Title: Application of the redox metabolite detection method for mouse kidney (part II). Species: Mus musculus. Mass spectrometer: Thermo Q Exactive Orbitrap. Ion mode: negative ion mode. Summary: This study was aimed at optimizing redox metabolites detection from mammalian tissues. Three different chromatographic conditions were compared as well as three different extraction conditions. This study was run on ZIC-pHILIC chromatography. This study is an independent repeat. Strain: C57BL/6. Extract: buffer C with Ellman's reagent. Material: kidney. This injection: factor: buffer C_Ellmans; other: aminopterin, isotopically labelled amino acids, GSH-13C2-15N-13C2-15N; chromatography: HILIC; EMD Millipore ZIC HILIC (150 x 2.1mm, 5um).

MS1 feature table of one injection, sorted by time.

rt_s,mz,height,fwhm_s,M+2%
335,137.105,6.1e5,13,-
335,215.054,2.4e5,18,-
335,288.986,1.9e5,13,-
335,295.885,1.7e5,23,-
335,143.071,1.6e5,13,-
335,485.169,1.5e5,10,-
335,375.023,1.3e5,10,-
335,72.993,1.2e5,18,-
335,395.137,1.2e5,9,-
335,275.041,1.1e5,4,-
335,382.965,1.1e5,7,-
335,239.140,1.0e5,26,-
335,198.014,9.9e4,7,-
337,291.089,7.0e5,16,-
337,113.024,4.4e5,21,-
337,158.127,1.7e5,23,-
337,760.968,1.3e5,7,-
337,386.081,9.1e4,7,-
337,395.015,8.7e4,4,-
338,393.085,2.3e5,15,-
338,257.089,2.0e5,10,-
338,354.141,2.0e5,10,-
338,229.048,1.2e5,7,-
338,293.997,1.1e5,30,-
338,229.977,9.6e4,9,-
338,641.967,8.1e4,6,-
338,365.976,7.9e4,10,-
340,269.125,2.1e5,26,-
340,297.883,1.7e5,19,-
340,782.950,1.6e5,21,-
340,202.109,1.6e5,34,-
340,350.993,1.6e5,41,-
340,351.959,1.4e5,12,-
340,241.144,8.6e4,4,-
343,179.989,9.8e4,7,-
343,287.007,8.3e4,12,-
343,80.965,8.2e4,9,-
344,222.982,1.4e5,4,-
344,401.012,9.4e4,16,-
344,135.045,8.4e4,6,-
344,182.010,8.3e4,9,-
344,459.906,8.0e4,6,-
344,405.171,7.9e4,3,-
346,135.971,6.7e5,209,-
346,265.025,5.3e5,20,-
346,236.005,4.1e5,51,-
346,386.973,2.9e5,29,-
346,330.070,1.6e5,14,-
346,394.931,1.2e5,18,-
346,394.923,1.1e5,4,-
346,253.031,1.0e5,16,-
346,199.010,9.1e4,7,-
347,229.959,1.0e5,16,-
349,685.031,1.5e5,23,-
349,267.088,1.1e5,4,-
349,329.049,1.0e5,12,-
349,164.072,9.8e4,13,-
350,599.085,8.2e4,20,-
350,111.009,8.5e5,15,-
350,155.002,7.8e5,34,-
350,197.977,1.5e5,18,-
350,158.119,1.4e5,19,-
350,128.040,1.2e5,6,-
350,182.989,1.1e5,20,-
351,470.190,2.1e5,17,-
351,415.009,1.6e5,19,-
351,543.140,1.2e5,18,-
352,119.035,5.8e5,9,-
352,142.999,3.2e5,10,-
352,152.002,1.9e5,25,-
352,334.078,1.4e5,15,-
352,305.029,1.0e5,15,-
352,128.997,9.7e4,15,-
352,169.087,8.3e4,22,-
352,100.004,7.8e4,16,-
353,598.081,2.4e5,22,-
353,470.110,2.3e5,25,-
353,128.030,1.1e5,12,-
353,267.062,1.1e5,4,-
353,250.145,1.0e5,12,-
353,505.002,1.0e5,16,-
353,568.108,8.3e4,16,-
353,349.079,7.9e4,12,-
354,275.996,5.5e5,24,-
354,150.002,4.2e5,42,-
354,365.010,1.4e5,16,-
354,239.060,1.0e5,10,-
354,112.012,8.8e4,16,-
354,248.021,8.8e4,13,-
356,275.003,8.3e5,23,-
356,241.020,5.5e5,29,-
356,165.997,3.6e5,26,-
356,405.066,2.8e5,40,-
356,231.014,2.6e5,12,-
356,352.089,2.3e5,12,-
356,120.999,1.9e5,32,-
356,232.006,1.5e5,13,-
356,141.017,1.4e5,20,-
356,160.098,1.3e5,18,-
356,135.026,1.2e5,9,-
356,290.059,1.2e5,23,-
356,157.013,9.0e4,6,-
356,240.013,8.6e4,9,-
356,291.036,8.5e4,19,-
357,233.030,9.0e5,32,-
357,123.999,7.1e5,37,-
357,197.031,5.1e5,19,-
357,467.086,1.2e5,13,-
357,182.493,9.7e4,9,-
357,200.174,8.4e4,57,-
357,134.047,8.3e4,16,-
359,176.093,4.2e5,13,-
359,321.001,3.4e5,23,-
359,74.025,9.9e4,10,-
359,231.099,9.1e4,13,-
359,264.109,8.7e4,15,-
360,378.988,1.1e6,7,-
360,116.035,6.8e5,20,-
360,217.083,4.8e5,9,-
360,163.025,4.8e5,31,-
360,355.052,4.3e5,10,-
360,291.008,3.7e5,7,-
360,557.138,2.8e5,20,-
360,196.073,2.4e5,9,-
360,460.608,1.2e5,4,-
360,240.124,9.8e4,6,-
362,155.010,9.8e5,7,-
362,396.116,9.7e5,7,-
362,142.015,4.8e5,9,-
362,150.017,4.6e5,9,-
362,331.072,3.1e5,7,-
362,244.007,3.1e5,7,-
362,287.997,1.9e5,6,-
362,86.000,1.8e5,46,-
362,322.115,1.4e5,6,-
362,257.078,1.2e5,4,-
362,190.072,1.1e5,9,-
362,245.114,9.0e4,6,-
362,185.118,8.6e4,12,-
362,199.010,8.4e4,9,-
363,535.154,1.1e6,17,7
363,142.999,1.0e6,9,-
363,289.055,9.7e5,28,-
363,384.153,7.2e5,10,-
363,111.020,6.8e5,9,-
363,268.070,4.2e5,19,-
363,441.090,3.9e5,16,-
363,387.821,3.9e5,7,-
363,319.079,3.9e5,7,-
363,347.037,3.4e5,6,-
363,147.066,3.4e5,9,-
363,351.056,3.4e5,26,-
363,136.028,3.4e5,19,-
363,418.098,2.4e5,7,-
363,129.032,2.2e5,9,-
363,215.838,2.1e5,9,-
363,134.082,1.8e5,12,-
363,475.352,1.7e5,3,-
363,452.592,1.4e5,11,-
363,257.996,1.3e5,4,-
363,203.033,1.2e5,53,-
363,389.819,1.2e5,10,-
363,204.025,1.1e5,22,-
363,307.003,1.0e5,8,-
363,279.060,9.7e4,6,-
363,449.240,8.4e4,6,-
364,265.119,1.0e5,9,-
365,126.905,8.2e5,9,-
365,103.040,4.0e5,18,-
365,137.024,3.2e5,10,-
365,318.932,3.1e5,6,-
365,285.146,1.8e5,7,-
365,114.936,1.5e5,43,-
365,424.579,1.4e5,10,-
365,176.969,1.2e5,9,-
365,191.039,1.2e5,32,-
365,167.994,1.2e5,34,-
365,200.018,1.2e5,16,-
365,139.999,1.1e5,7,-
365,170.010,9.7e4,35,-
365,382.063,9.1e4,22,-
365,161.046,8.7e4,12,-
366,353.009,1.4e5,10,-
366,244.094,5.1e5,12,-
366,283.068,3.4e5,11,-
366,406.135,2.3e5,13,-
366,356.129,1.4e5,12,-
366,463.072,1.3e5,13,-
366,324.073,1.1e5,4,-
366,281.015,9.4e4,6,-
368,142.999,9.5e5,16,-
368,203.020,2.2e5,15,-
368,344.036,2.0e5,11,-
368,381.970,1.5e5,12,-
368,197.977,1.3e5,10,-
368,202.109,1.2e5,16,-
368,199.991,1.0e5,40,-
368,114.020,9.0e4,33,-
369,100.986,1.1e6,129,-
369,201.113,7.8e5,15,-
